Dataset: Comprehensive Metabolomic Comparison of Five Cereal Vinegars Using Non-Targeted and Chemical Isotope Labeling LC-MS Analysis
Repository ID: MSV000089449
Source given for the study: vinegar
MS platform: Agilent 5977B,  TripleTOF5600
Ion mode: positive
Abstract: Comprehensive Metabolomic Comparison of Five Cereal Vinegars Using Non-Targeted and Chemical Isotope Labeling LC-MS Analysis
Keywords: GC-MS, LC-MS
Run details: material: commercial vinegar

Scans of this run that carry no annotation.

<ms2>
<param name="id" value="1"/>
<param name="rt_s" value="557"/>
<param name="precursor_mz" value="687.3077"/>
<m_z>241.0768 255.1442 258.1100 275.1310 283.1466 412.1790 412.2004 413.1720 429.1066 429.2091 429.2513 491.2161 541.2374 669.2774</m_z>
<relInt>109 108 120 91 286 49 98 89 72 999 82 87 199 125</relInt>
</ms2>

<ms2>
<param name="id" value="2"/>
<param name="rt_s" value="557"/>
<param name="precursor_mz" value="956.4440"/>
<m_z>245.1009 332.1601 530.2144 530.2568 531.2600 625.2612 692.1089 693.3143 693.3420 694.3194 694.3303 712.3212 712.3490 956.4337</m_z>
<relInt>36 50 53 84 68 34 36 24 36 54 24 55 31 999</relInt>
</ms2>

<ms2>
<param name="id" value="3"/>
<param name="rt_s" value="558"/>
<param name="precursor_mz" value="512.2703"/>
<m_z>70.0668 86.0986 187.1072 300.1903</m_z>
<relInt>176 81 999 37</relInt>
</ms2>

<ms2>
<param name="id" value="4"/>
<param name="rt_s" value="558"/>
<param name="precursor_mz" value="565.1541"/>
<m_z>295.0616 325.0725 337.0714 349.0717 379.0843 391.0812 397.0932 445.0984 451.0997 469.1143 511.1192 529.1304 547.1404 565.1469</m_z>
<relInt>496 558 442 524 999 422 490 556 420 390 525 624 816 606</relInt>
</ms2>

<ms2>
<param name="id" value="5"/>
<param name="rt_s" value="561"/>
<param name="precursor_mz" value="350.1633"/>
<m_z>110.0720 122.0682 128.0623 136.0460 156.0799 168.0795 170.0935 195.0760 195.0909 290.1392 290.1648 304.0807 304.1534 332.1654</m_z>
<relInt>298 373 241 518 466 599 649 595 298 999 333 248 372 324</relInt>
</ms2>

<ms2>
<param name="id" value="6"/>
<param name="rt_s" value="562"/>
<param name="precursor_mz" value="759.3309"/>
<m_z>70.0668 226.1124 245.1146 337.1477 354.1735 355.1610 356.1491 373.1718 459.2204 484.2271 501.2250 515.2237 612.2795 613.2655</m_z>
<relInt>112 443 166 187 139 461 131 649 268 142 999 315 160 456</relInt>
</ms2>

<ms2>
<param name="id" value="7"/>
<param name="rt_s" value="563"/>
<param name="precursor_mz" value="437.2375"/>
<m_z>70.0667 86.0970 116.0724 197.1205 213.1214 239.1390 322.1813</m_z>
<relInt>378 43 117 60 999 57 40</relInt>
</ms2>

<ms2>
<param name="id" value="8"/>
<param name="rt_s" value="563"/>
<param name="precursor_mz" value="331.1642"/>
<m_z>70.0675 107.0474 134.0652 135.0660 147.0425 153.0684 153.1001 173.0866 181.0967 192.1016 193.1052 206.1161 224.1200 225.1226</m_z>
<relInt>168 154 69 464 254 143 262 67 109 83 65 999 179 115</relInt>
</ms2>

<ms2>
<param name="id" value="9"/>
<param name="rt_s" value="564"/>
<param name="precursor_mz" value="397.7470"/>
<m_z>70.0671 72.0829 130.0441 130.0516 147.0723 169.1340 185.1022 227.0964 239.1503 244.1283 250.1485 256.1740 295.2125 355.2308</m_z>
<relInt>532 105 131 94 60 289 67 99 999 501 104 315 85 403</relInt>
</ms2>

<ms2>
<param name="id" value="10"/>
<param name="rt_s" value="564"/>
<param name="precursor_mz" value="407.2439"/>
<m_z>70.0680 86.0971 199.1719 199.1825 213.0857 227.0906 227.1738 237.1299 244.1218 264.1283 294.1502 343.1361 360.1480 377.1742</m_z>
<relInt>397 923 335 999 277 286 573 219 223 386 326 264 270 415</relInt>
</ms2>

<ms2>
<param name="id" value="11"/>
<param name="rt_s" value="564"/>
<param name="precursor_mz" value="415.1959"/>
<m_z>70.0664 116.0726 143.0684 156.0785 158.0953 168.0818 185.1063 196.0752 240.1351 241.0724 241.0858 272.1403 300.1400 397.1419</m_z>
<relInt>266 310 519 271 709 544 999 425 336 517 674 358 526 231</relInt>
</ms2>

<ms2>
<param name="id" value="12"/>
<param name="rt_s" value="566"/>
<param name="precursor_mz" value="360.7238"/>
<m_z>70.0673 86.0968 110.0724 115.0903 120.0781 156.0764 199.1764 217.1272 220.1202 221.1051 227.1787 249.0850 267.1150 284.1346</m_z>
<relInt>747 999 594 315 221 866 618 392 599 354 235 203 285 201</relInt>
</ms2>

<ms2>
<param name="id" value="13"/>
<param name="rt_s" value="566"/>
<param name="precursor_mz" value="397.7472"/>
<m_z>70.0667 84.0453 116.0694 130.0517 138.0639 147.0742 169.1342 197.1308 239.1483 244.1275 256.1808 310.2244 338.2122 355.2414</m_z>
<relInt>510 107 125 133 103 230 227 123 631 999 839 103 161 165</relInt>
</ms2>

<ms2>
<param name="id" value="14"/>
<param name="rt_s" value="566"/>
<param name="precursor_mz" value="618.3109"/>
<m_z>70.0674 136.0754 183.1491 211.1441 233.1299 245.1127 261.1235 328.2064 374.2071 408.1778 505.2174 505.2377 505.2669 618.3123</m_z>
<relInt>68 60 70 91 72 479 34 19 108 134 25 34 19 999</relInt>
</ms2>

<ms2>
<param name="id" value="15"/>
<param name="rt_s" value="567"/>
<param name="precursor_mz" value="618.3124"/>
<m_z>70.0672 136.0740 183.1489 211.1460 233.1238 245.1127 261.1159 374.2095 392.1871 408.1753 505.2261 600.2936 616.3279 618.3080</m_z>
<relInt>76 68 85 89 44 410 29 129 23 135 35 25 23 999</relInt>
</ms2>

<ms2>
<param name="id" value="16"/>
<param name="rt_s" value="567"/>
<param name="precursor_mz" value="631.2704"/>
<m_z>70.0676 120.0801 130.0515 147.0764 226.1177 227.1061 244.1290 391.1957 485.2027 631.2670</m_z>
<relInt>69 78 40 125 34 71 999 146 38 278</relInt>
</ms2>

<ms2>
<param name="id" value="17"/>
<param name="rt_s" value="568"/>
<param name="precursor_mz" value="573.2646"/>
<m_z>70.0673 120.0812 130.0489 147.0741 226.1199 227.1087 244.1287 245.1239 391.1869 391.2087</m_z>
<relInt>91 98 68 144 33 47 999 37 71 67</relInt>
</ms2>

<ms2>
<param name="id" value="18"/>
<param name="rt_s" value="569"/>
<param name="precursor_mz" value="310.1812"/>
<m_z>70.0676 112.0886 120.0829 196.1304 201.1266 211.1465 217.1157 245.1163 245.1398 287.1520 292.1236 292.1380 304.1833 305.1719</m_z>
<relInt>666 106 408 102 103 132 187 114 128 999 124 371 792 159</relInt>
</ms2>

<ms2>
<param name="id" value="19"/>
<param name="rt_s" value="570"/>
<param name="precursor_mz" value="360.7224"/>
<m_z>70.0672 86.0989 110.0725 120.0812 156.0759 157.0777 183.1540 199.1769 227.1726 229.1577 249.1150 251.0000 267.1080 294.1157</m_z>
<relInt>743 999 697 364 762 329 355 937 474 476 744 388 457 539</relInt>
</ms2>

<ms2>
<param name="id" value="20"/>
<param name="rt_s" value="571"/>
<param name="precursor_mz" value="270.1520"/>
<m_z>56.9660 66.0457 82.0669 83.0694 97.0816 110.0602 111.0639 136.0746 138.0497 138.0572 139.0576 180.9866 252.1151 252.1274</m_z>
<relInt>81 155 473 474 94 994 999 83 182 446 491 112 76 227</relInt>
</ms2>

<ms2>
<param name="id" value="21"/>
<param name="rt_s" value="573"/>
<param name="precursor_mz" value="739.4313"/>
<m_z>169.1293 197.1285 203.1031 296.1964 310.2120 313.1480 313.2144 409.2756 424.2567 426.3003 537.3334 592.2268 737.0469 739.4243</m_z>
<relInt>62 78 40 79 45 33 29 35 112 38 331 37 25 999</relInt>
</ms2>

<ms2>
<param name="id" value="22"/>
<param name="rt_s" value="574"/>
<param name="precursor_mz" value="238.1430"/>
<m_z>55.0552 73.0647 77.0394 91.0528 93.0689 103.0530 107.0474 118.0608 120.0789 131.0460 146.0570 166.0842 220.1183</m_z>
<relInt>33 30 180 59 65 394 61 32 999 61 53 98 35</relInt>
</ms2>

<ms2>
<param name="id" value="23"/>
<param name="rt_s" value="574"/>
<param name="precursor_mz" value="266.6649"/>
<m_z>70.0669 86.0978 112.0872 120.0793 128.0464 157.0988 167.1099 185.0992 194.1166 211.1466 236.1403 253.1647 255.1503 263.1381</m_z>
<relInt>999 230 127 241 110 104 119 119 154 161 220 672 169 336</relInt>
</ms2>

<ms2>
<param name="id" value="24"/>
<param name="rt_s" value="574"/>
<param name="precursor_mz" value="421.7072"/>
<m_z>70.0659 115.0826 120.0793 198.1201 226.1198 227.1076 244.1320 245.1053 245.1178 257.1158 261.1185 354.1807 373.1913 382.1655</m_z>
<relInt>999 289 402 190 494 192 246 221 665 216 218 492 188 205</relInt>
</ms2>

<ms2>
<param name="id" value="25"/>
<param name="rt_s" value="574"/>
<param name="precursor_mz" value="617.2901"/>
<m_z>70.0670 166.0854 181.0971 198.1233 209.0909 226.1173 258.1098 263.1345 327.1661 337.1489 355.1621 599.2715 600.2751 617.2876</m_z>
<relInt>105 62 72 76 47 237 60 142 56 47 466 75 61 999</relInt>
</ms2>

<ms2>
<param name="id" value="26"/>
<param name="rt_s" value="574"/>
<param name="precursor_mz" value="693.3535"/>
<m_z>226.1191 229.1540 240.0988 243.1444 244.1287 326.2085 354.1724 368.1554 407.2228 454.2533 465.2227 469.2420 550.2888 578.2903</m_z>
<relInt>427 236 167 138 635 978 579 422 247 130 154 683 247 999</relInt>
</ms2>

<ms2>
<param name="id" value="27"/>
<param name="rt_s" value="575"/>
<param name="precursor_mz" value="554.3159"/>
<m_z>70.0675 169.1336 183.1482 197.1278 211.1404 245.1131 310.2097 358.1990 554.3105</m_z>
<relInt>183 372 89 360 62 868 302 216 999</relInt>
</ms2>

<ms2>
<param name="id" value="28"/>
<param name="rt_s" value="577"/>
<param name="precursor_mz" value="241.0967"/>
<m_z>70.0630 124.9641 139.0484 140.0424 141.0655 155.0736 166.0686 167.0732 168.0807 178.0646 180.0510 180.0617 195.0898 223.0791</m_z>
<relInt>69 82 163 175 131 184 190 593 808 209 74 272 999 110</relInt>
</ms2>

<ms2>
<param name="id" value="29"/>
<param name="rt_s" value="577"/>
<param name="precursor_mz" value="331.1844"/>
<m_z>70.0675 74.0648 86.0952 98.9816 107.0487 135.0706 147.0426 153.1063 154.0841 181.0968 182.0718 206.1188 224.1179 241.0500</m_z>
<relInt>236 283 233 343 195 999 646 580 195 316 190 945 211 195</relInt>
</ms2>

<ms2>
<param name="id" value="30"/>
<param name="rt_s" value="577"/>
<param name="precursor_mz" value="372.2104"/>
<m_z>70.0676 73.0482 98.9809 178.9637 240.0973 249.9857 251.9602 251.9765 266.0221 266.9933 267.0059 267.9986 282.0338 356.0748</m_z>
<relInt>182 347 163 191 169 280 345 205 267 267 156 999 274 630</relInt>
</ms2>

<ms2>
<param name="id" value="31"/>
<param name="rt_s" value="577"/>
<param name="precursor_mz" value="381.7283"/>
<m_z>70.0672 86.0963 110.0737 169.1317 183.1183 197.1214 203.1021 235.1244 251.1459 274.1271 279.1360 325.1874 350.2154 378.2167</m_z>
<relInt>999 296 521 232 242 340 437 313 243 211 171 368 669 248</relInt>
</ms2>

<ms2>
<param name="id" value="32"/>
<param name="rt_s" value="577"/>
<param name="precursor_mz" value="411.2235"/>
<m_z>70.0672 86.0965 130.0866 147.0453 162.0861 167.0957 183.1366 217.1082 229.1437 229.1560 269.1241 296.1570 336.1015 393.1617</m_z>
<relInt>446 104 192 272 107 109 152 124 423 999 92 97 206 111</relInt>
</ms2>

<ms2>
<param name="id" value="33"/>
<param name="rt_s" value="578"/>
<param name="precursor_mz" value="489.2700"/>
<m_z>70.0676 182.0810 183.1418 211.1456 263.1268 279.1323 392.2177 443.1413 454.2106 471.2038 471.2390</m_z>
<relInt>245 42 157 56 34 999 61 65 33 34 56</relInt>
</ms2>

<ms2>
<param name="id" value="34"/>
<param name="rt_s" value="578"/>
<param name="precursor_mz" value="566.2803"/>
<m_z>70.0666 86.0976 181.0979 209.0955 213.1221 245.1131 358.1940 548.2559</m_z>
<relInt>144 32 59 53 62 999 162 52</relInt>
</ms2>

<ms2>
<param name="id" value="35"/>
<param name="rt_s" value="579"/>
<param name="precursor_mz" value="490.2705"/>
<m_z>70.0666 184.1517 234.0753 262.0803 279.1209 279.1321 280.0915 280.1320 310.1375 347.1606 347.1815 375.1674 393.1920 482.1777</m_z>
<relInt>555 180 203 295 166 330 388 999 234 741 618 578 723 291</relInt>
</ms2>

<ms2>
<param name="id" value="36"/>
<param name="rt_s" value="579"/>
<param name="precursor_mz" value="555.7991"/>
<m_z>72.0840 86.0973 156.0789 185.1652 213.1597 226.1207 239.1132 295.1281 303.1046 312.2313 352.1846 355.2793 364.6707 383.2698</m_z>
<relInt>193 226 270 887 999 300 292 191 242 421 167 210 244 337</relInt>
</ms2>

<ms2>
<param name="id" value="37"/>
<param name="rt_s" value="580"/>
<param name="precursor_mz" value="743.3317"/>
<m_z>182.0792 240.1012 279.1263 279.1431 301.1799 358.1748 368.1509 376.1871 425.2555 465.2054 504.2305 504.2621 639.5633 725.3254</m_z>
<relInt>52 110 177 160 67 225 173 999 53 153 58 65 49 174</relInt>
</ms2>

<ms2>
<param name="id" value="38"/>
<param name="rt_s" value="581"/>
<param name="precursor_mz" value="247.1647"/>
<m_z>60.0462 69.0726 86.0980 87.0569 120.0875 128.1058 160.1325 173.1280</m_z>
<relInt>300 157 999 75 39 135 483 537</relInt>
</ms2>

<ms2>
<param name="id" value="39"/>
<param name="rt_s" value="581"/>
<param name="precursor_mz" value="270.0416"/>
<m_z>70.0674 72.9376 82.9588 83.0482 101.9422 136.9713 138.9844 154.9773 162.9822 167.0110 192.9943 211.0044 229.0141 247.0178</m_z>
<relInt>76 62 88 66 78 84 85 114 61 75 300 999 406 60</relInt>
</ms2>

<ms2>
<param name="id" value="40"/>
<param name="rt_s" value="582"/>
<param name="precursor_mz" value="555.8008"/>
<m_z>70.0695 72.0834 86.0971 156.0768 185.1624 213.1573 221.1031 312.2277 313.1479 364.6750 408.2180 426.2365 496.2488 503.2501</m_z>
<relInt>187 184 361 217 999 631 215 268 205 455 204 209 193 389</relInt>
</ms2>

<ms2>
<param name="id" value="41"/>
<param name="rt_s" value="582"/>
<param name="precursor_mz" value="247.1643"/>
<m_z>60.0473 69.0722 86.0979 87.0567 105.0696 128.1088 155.1214 160.1353 173.1283 187.1288</m_z>
<relInt>424 170 999 76 32 161 116 313 484 34</relInt>
</ms2>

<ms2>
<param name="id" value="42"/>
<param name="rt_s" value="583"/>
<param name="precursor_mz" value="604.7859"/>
<m_z>70.0666 130.0509 147.0775 181.0929 209.0891 226.1137 240.0964 244.1249 337.1443 351.1230 452.2321 465.2205 469.2258 593.2518</m_z>
<relInt>148 155 179 163 208 148 217 999 209 185 145 235 139 350</relInt>
</ms2>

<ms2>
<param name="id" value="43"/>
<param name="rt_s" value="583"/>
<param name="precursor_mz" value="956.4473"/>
<m_z>244.1247 455.2081 581.2602 584.2463 601.2714 601.2917 664.3110 682.2868 682.3134 748.3518 810.3793 938.4145 938.4701 956.4490</m_z>
<relInt>76 65 95 73 148 171 156 63 118 199 189 74 111 999</relInt>
</ms2>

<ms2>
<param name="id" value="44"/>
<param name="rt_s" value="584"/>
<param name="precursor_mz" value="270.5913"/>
<m_z>70.0673 82.9577 84.0460 121.9933 124.0091 139.9992 149.9899 182.9954 192.9963 211.0056 229.0142 231.1075 248.0779 253.0676</m_z>
<relInt>456 240 490 371 142 623 234 222 316 999 357 166 230 174</relInt>
</ms2>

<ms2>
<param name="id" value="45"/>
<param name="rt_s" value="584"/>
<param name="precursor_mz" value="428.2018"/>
<m_z>84.0485 86.1016 108.0755 126.0928 136.0721 154.0856 199.1142 221.1665 237.0810 267.1663 295.1415 295.1718 298.1227 428.1972</m_z>
<relInt>38 63 67 171 34 951 75 79 36 999 30 50 41 73</relInt>
</ms2>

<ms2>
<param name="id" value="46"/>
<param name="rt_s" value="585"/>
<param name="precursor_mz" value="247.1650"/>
<m_z>60.0479 69.0372 69.0723 70.9844 77.0410 86.0999 131.0520 132.0637 160.1328 173.1248 201.0091</m_z>
<relInt>418 40 140 40 63 999 110 55 395 583 51</relInt>
</ms2>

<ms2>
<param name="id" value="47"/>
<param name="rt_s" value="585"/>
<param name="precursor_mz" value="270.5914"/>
<m_z>70.0681 84.0450 120.0821 121.9947 136.0058 140.0029 147.0796 185.0218 192.9965 211.0037 230.0113 237.0515 248.0858 253.0653</m_z>
<relInt>809 350 446 585 201 437 239 386 274 999 187 190 194 196</relInt>
</ms2>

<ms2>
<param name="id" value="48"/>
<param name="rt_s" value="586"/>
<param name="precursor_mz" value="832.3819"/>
<m_z>244.1325 245.1218 257.1248 263.1369 327.1301 345.1408 360.1890 488.2440 488.2691 502.2495 520.2845 570.2501 599.2625 669.3027</m_z>
<relInt>61 40 104 251 31 48 999 57 57 135 39 103 84 178</relInt>
</ms2>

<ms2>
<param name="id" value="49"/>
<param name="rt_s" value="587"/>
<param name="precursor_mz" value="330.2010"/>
<m_z>60.0491 70.0673 72.0830 87.0550 94.0665 103.0542 114.0918 144.1014 159.1111 195.0719 223.0612 312.1328 312.1444</m_z>
<relInt>32 283 158 73 46 35 102 999 359 57 127 36 60</relInt>
</ms2>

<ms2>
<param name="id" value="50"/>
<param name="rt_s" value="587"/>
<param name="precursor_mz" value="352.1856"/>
<m_z>70.0678 84.0458 120.0843 121.9974 144.0998 159.1161 181.0946 214.0863 265.0335 265.1504 306.1366 334.1655 334.1913 352.1823</m_z>
<relInt>786 125 112 75 619 140 400 100 83 430 209 93 249 999</relInt>
</ms2>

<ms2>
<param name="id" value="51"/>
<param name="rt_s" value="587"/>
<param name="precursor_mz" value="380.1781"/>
<m_z>70.0665 120.0794 178.0509 183.1064 187.1027 231.1074 249.0813 267.0951 283.1449 316.1525 362.1334 362.1609 362.1778 380.1805</m_z>
<relInt>54 193 100 58 88 73 445 157 72 57 183 304 657 999</relInt>
</ms2>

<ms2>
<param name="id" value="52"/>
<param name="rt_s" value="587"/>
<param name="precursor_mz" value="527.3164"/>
<m_z>86.0964 131.1161 143.1203 171.1141 226.1169 227.1008 239.1675 242.1486 244.1254 284.1984 301.2177 340.1793 412.2546 414.2182</m_z>
<relInt>702 192 282 168 578 562 137 999 254 504 163 236 767 120</relInt>
</ms2>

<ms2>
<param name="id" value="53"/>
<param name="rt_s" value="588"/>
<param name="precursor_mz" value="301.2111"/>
<m_z>70.0669 86.0998 105.0689 128.1068 131.0729 132.1029 195.0574 199.1273 214.1523 229.1562 283.0705</m_z>
<relInt>999 129 36 39 120 80 268 49 102 105 235</relInt>
</ms2>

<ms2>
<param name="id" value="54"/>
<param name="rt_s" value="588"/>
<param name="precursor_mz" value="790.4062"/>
<m_z>115.0877 226.1156 244.1308 339.1866 339.1987 436.2463 436.2637 452.2071 469.2280 469.2538 547.2863 582.3220 644.3340 773.3633</m_z>
<relInt>107 588 671 99 151 186 254 235 401 100 999 207 145 179</relInt>
</ms2>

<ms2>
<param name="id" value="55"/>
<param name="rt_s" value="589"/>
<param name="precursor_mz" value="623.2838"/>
<m_z>70.0673 120.0842 156.0729 166.0565 199.1071 217.0887 217.1032 262.1247 263.1007 401.1166 494.1727 579.1611 605.2242 623.2821</m_z>
<relInt>98 128 32 58 201 38 38 147 846 78 58 125 96 999</relInt>
</ms2>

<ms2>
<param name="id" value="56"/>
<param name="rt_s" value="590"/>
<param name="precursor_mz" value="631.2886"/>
<m_z>70.0683 101.0731 129.0636 167.0885 241.1048 263.1383 264.1373 361.1957 364.1709 368.1574 369.1606 374.1860 585.2162 614.2410</m_z>
<relInt>187 124 87 99 73 999 811 67 68 305 453 114 228 117</relInt>
</ms2>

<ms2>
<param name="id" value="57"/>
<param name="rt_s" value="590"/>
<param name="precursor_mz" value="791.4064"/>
<m_z>226.1169 227.1200 244.1178 244.1335 342.1660 453.2084 469.2500 470.2136 470.2326 547.2859 548.2926 583.3099 774.3376 791.4006</m_z>
<relInt>194 144 86 125 176 79 100 67 147 202 539 89 68 999</relInt>
</ms2>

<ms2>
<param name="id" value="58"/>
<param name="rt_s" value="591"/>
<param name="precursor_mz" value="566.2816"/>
<m_z>70.0676 86.0952 181.1019 184.1489 211.1443 213.1217 227.1029 245.1117 296.0580 358.1971 451.2332 512.1049 548.1469 566.2739</m_z>
<relInt>130 60 43 37 49 94 63 999 42 194 52 35 61 377</relInt>
</ms2>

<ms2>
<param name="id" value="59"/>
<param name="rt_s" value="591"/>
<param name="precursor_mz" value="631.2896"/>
<m_z>70.0669 120.0828 181.1064 240.0976 245.1162 263.1385 264.1379 351.1188 352.1275 368.1595 369.1563 373.1685 391.1788 614.2900</m_z>
<relInt>127 77 100 160 116 999 434 139 77 166 317 112 131 82</relInt>
</ms2>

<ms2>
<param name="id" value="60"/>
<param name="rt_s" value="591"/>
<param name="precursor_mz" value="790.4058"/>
<m_z>147.0794 226.1195 244.1267 339.1986 419.2307 436.2384 436.2644 452.2263 469.2424 519.2961 547.2790 772.3519 772.4293 790.4053</m_z>
<relInt>75 279 452 135 63 100 79 156 388 113 712 67 133 999</relInt>
</ms2>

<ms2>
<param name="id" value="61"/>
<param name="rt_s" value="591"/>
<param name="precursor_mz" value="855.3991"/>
<m_z>226.1169 244.1287 354.1715 373.1796 387.1628 452.2165 456.2143 469.2372 501.2295 501.2552 612.2705 616.3037 838.3730 855.3957</m_z>
<relInt>210 409 36 42 51 81 33 496 32 33 270 59 35 999</relInt>
</ms2>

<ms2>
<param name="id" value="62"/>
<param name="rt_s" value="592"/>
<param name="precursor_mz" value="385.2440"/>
<m_z>70.0678 84.0443 86.0981 131.1164 144.1017 152.1132 208.0949 209.0964 214.1563 225.1247 242.1494 254.1462 339.1837 367.1400</m_z>
<relInt>362 107 576 372 999 77 223 160 87 246 389 157 105 126</relInt>
</ms2>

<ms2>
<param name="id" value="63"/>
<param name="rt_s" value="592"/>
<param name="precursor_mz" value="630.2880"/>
<m_z>70.0669 84.0458 129.0658 166.0882 212.0992 240.0978 257.1302 263.1390 351.1263 368.1543 373.1939 391.1994 465.2231 612.2765</m_z>
<relInt>79 68 77 58 42 142 59 999 59 336 49 60 47 78</relInt>
</ms2>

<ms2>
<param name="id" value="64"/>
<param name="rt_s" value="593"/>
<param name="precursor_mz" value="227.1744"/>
<m_z>65.0442 70.0636 72.9372 127.0566 130.0612 139.0831 152.0450 152.0607 153.0595 154.0622 167.0688 179.0631 181.0751 209.0325</m_z>
<relInt>80 83 254 446 169 117 183 183 184 583 256 265 999 286</relInt>
</ms2>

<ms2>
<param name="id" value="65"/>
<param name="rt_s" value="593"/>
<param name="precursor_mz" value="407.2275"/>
<m_z>70.0666 120.0850 179.0399 183.1091 222.0973 265.1546 303.0763 317.0965 321.0847 349.0769 361.1249 389.1141 389.1525 407.2268</m_z>
<relInt>77 45 144 111 61 83 53 109 55 57 78 181 60 999</relInt>
</ms2>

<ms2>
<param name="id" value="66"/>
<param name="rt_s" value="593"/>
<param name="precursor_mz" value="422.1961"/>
<m_z>70.0684 116.0751 120.0786 120.0898 130.0450 147.0806 199.1103 217.1313 227.1005 249.0427 252.0584 323.1211 356.1396 356.1499</m_z>
<relInt>999 179 183 183 411 673 587 245 962 175 176 299 786 314</relInt>
</ms2>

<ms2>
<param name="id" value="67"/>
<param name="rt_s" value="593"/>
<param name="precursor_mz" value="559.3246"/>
<m_z>86.0970 143.1234 144.1012 226.1212 229.1358 246.1437 339.2045 341.1871 357.2307 360.1842 385.2259 456.2930 484.3059 559.3291</m_z>
<relInt>206 120 120 368 101 105 123 390 315 211 131 332 196 999</relInt>
</ms2>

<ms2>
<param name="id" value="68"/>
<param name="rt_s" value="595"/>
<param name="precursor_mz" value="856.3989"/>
<m_z>226.1186 227.1106 244.1291 245.1358 373.1725 388.1603 469.2432 470.2459 502.2426 612.2621 612.2915 613.2858 617.3026 856.4009</m_z>
<relInt>129 68 351 99 171 81 328 284 110 238 228 239 92 999</relInt>
</ms2>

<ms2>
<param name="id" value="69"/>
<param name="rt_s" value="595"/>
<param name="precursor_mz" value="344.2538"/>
<m_z>69.0738 70.0668 86.0975 98.9868 120.0757 169.0726 190.0251 199.1778 210.0906 215.0741 227.1762 231.1668 327.0769 327.0917</m_z>
<relInt>120 94 999 86 70 70 88 660 62 78 339 114 77 116</relInt>
</ms2>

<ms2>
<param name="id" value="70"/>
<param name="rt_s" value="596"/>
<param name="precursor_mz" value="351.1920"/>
<m_z>69.0682 70.0683 112.1045 112.1178 120.0834 125.0563 158.1176 164.1019 182.0828 192.1014 210.1137 218.0470 246.1047 261.0796</m_z>
<relInt>37 80 47 78 48 49 999 38 59 41 117 65 161 95</relInt>
</ms2>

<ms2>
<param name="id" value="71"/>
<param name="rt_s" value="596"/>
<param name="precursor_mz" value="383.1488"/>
<m_z>70.0684 84.0474 151.0184 181.0766 209.0753 228.1026 246.0449 278.0492 283.0827 296.1107 310.1024 319.1077 361.1295 383.1448</m_z>
<relInt>568 302 304 999 537 498 259 825 347 284 508 663 470 888</relInt>
</ms2>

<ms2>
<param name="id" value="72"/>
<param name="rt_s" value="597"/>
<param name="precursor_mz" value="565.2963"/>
<m_z>70.0673 129.0671 183.1484 213.1247 240.0945 309.1414 326.2076 337.1478 379.0921 409.0942 422.2265 450.2223 468.2047 565.3002</m_z>
<relInt>263 225 554 379 424 241 532 999 240 222 267 768 267 472</relInt>
</ms2>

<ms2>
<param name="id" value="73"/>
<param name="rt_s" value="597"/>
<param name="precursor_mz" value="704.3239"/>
<m_z>199.1072 216.0931 226.1221 227.1030 263.1377 351.0847 414.2120 442.1859 442.2050 488.2473 489.2354 541.2477 702.1089 704.3225</m_z>
<relInt>98 36 49 148 390 61 50 125 78 168 461 38 65 999</relInt>
</ms2>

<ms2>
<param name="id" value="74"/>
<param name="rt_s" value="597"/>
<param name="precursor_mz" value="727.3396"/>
<m_z>70.0656 147.0742 217.1316 227.1005 240.0973 244.1280 245.1302 337.1461 456.2290 484.2089 484.2379 488.2456 709.3195 727.3311</m_z>
<relInt>57 82 232 55 47 999 38 76 58 93 47 488 30 553</relInt>
</ms2>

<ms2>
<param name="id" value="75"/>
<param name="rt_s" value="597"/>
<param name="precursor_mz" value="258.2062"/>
<m_z>55.0568 67.0571 70.0675 81.0714 95.0874 105.0745 121.1008 196.0955 197.1003 222.1817 240.1239 240.1931 258.2033</m_z>
<relInt>35 68 91 60 73 38 32 68 41 391 47 999 897</relInt>
</ms2>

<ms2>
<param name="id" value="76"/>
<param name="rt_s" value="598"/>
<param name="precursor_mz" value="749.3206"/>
<m_z>382.1859 410.1847 410.2335 478.2022 506.2021 510.2065 524.2119 621.2670 704.2965 732.2288 732.2890 732.3465 746.9147 749.3212</m_z>
<relInt>8 10 7 39 8 7 23 115 120 7 41 11 11 999</relInt>
</ms2>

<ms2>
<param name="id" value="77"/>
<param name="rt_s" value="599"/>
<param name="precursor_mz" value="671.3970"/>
<m_z>86.0996 173.1271 201.1205 285.1521 332.2167 396.2000 426.1885 453.1976 453.2178 522.2195 540.2453 607.3157 653.3059 653.3464</m_z>
<relInt>103 999 693 175 602 156 87 131 143 222 221 110 143 100</relInt>
</ms2>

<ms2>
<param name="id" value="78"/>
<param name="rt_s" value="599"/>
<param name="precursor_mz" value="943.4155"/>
<m_z>244.1275 258.1072 337.1494 465.2191 466.1950 534.2273 535.2080 552.2368 681.2971 682.2745 699.3019 700.2947 925.3975 943.4146</m_z>
<relInt>67 41 134 47 86 90 108 61 313 202 159 71 52 999</relInt>
</ms2>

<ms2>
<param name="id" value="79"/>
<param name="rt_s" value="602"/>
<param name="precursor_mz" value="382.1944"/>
<m_z>70.0634 152.0335 170.0411 237.1243 257.0987 265.1171 268.1213 282.1456 283.1000 283.1284 295.0929 364.1487 364.1749 382.1904</m_z>
<relInt>43 42 102 106 33 34 34 46 23 403 35 26 105 999</relInt>
</ms2>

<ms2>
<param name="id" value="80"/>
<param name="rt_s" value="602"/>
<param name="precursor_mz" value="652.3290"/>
<m_z>70.0678 130.0470 147.0773 173.1279 209.0902 227.0999 244.1286 268.1283 296.1187 381.2166 409.2147 423.1508 506.2696 652.3260</m_z>
<relInt>37 37 121 80 51 73 999 33 75 165 94 34 54 292</relInt>
</ms2>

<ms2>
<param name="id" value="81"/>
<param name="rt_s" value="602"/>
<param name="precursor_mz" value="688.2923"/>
<m_z>70.0667 172.1097 186.0943 258.1135 259.0951 283.1411 302.1278 413.1584 430.1744 430.2027 442.2073 541.2523 670.2890 688.2884</m_z>
<relInt>146 110 109 158 135 172 233 450 376 999 115 144 151 952</relInt>
</ms2>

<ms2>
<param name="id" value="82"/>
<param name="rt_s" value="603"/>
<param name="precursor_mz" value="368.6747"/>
<m_z>70.0666 110.0719 120.0801 155.0782 163.0869 181.0973 191.0795 209.0872 235.1227 266.1380 300.1440 346.1444 363.1765 364.1653</m_z>
<relInt>993 538 765 437 336 413 499 253 252 250 664 999 981 251</relInt>
</ms2>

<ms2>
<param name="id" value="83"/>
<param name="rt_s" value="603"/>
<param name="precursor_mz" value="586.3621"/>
<m_z>70.0681 127.0929 155.0806 156.0815 233.1511 245.1110 247.1645 268.1653 269.1670 369.2199 387.2230 388.2234 467.3020 586.3556</m_z>
<relInt>62 48 257 70 64 44 55 166 168 48 645 999 136 337</relInt>
</ms2>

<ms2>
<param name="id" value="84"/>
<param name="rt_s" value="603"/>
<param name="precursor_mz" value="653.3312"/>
<m_z>234.0722 244.1272 245.1311 262.0737 338.2085 381.1526 409.1406 427.1583 467.1802 524.2103 524.2510 635.2382 635.2552 653.3253</m_z>
<relInt>144 955 328 118 418 279 135 256 118 999 112 115 161 203</relInt>
</ms2>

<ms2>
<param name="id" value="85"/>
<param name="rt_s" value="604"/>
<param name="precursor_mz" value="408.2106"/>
<m_z>70.0691 86.0973 120.0837 123.0455 182.0774 199.1776 207.0786 227.1640 227.1766 245.1047 250.1674 291.1698 337.1845 408.2123</m_z>
<relInt>288 999 165 179 174 965 278 146 402 269 204 257 158 996</relInt>
</ms2>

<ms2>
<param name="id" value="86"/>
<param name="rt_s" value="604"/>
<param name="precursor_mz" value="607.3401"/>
<m_z>336.1918 347.1941 347.2088 375.2097 393.2130 409.2135 460.2839 488.2950 506.2900 545.3373 563.3138 589.3192 605.3772 607.3401</m_z>
<relInt>21 14 30 11 154 12 131 11 211 142 43 16 15 999</relInt>
</ms2>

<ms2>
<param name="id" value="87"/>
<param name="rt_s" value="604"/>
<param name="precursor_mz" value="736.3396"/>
<m_z>110.0711 155.0920 181.0968 191.0795 266.1237 300.1391 346.1496 363.1778 446.2163 474.2058 493.2196 528.2429 719.3154 736.3359</m_z>
<relInt>18 24 33 59 44 17 86 104 85 299 24 28 39 999</relInt>
</ms2>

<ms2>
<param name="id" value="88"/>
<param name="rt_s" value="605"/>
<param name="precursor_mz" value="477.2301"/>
<m_z>70.0673 72.0845 147.0779 209.0856 226.1184 227.1203 244.1240 263.1601 349.1614 354.1591 354.1830 431.1634 432.1852 432.2182</m_z>
<relInt>852 248 412 738 402 293 228 236 999 457 457 404 303 606</relInt>
</ms2>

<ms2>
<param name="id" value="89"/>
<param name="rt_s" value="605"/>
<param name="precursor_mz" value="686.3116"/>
<m_z>158.0949 185.1089 196.0718 201.1177 245.1170 341.1628 346.1691 442.1968 442.2126 442.2609 494.1819 651.2927 668.3106 686.3122</m_z>
<relInt>85 99 64 82 361 152 105 100 251 96 127 61 106 999</relInt>
</ms2>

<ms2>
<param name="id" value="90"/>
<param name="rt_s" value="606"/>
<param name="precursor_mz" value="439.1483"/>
<m_z>213.1261 215.1306 235.0875 247.0904 265.0984 290.0658 291.0657 301.0933 348.1132 349.1196 377.1177 395.1231 421.1781 439.1518</m_z>
<relInt>77 40 34 27 52 121 27 43 82 41 110 431 41 999</relInt>
</ms2>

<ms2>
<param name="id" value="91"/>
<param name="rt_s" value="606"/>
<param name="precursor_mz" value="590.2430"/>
<m_z>70.0674 120.0823 148.0595 213.1250 214.1274 227.1002 231.0977 245.1127 392.1642 392.1851 415.1891 443.1920 545.3124 590.2458</m_z>
<relInt>107 125 62 41 75 70 54 999 35 63 49 38 36 203</relInt>
</ms2>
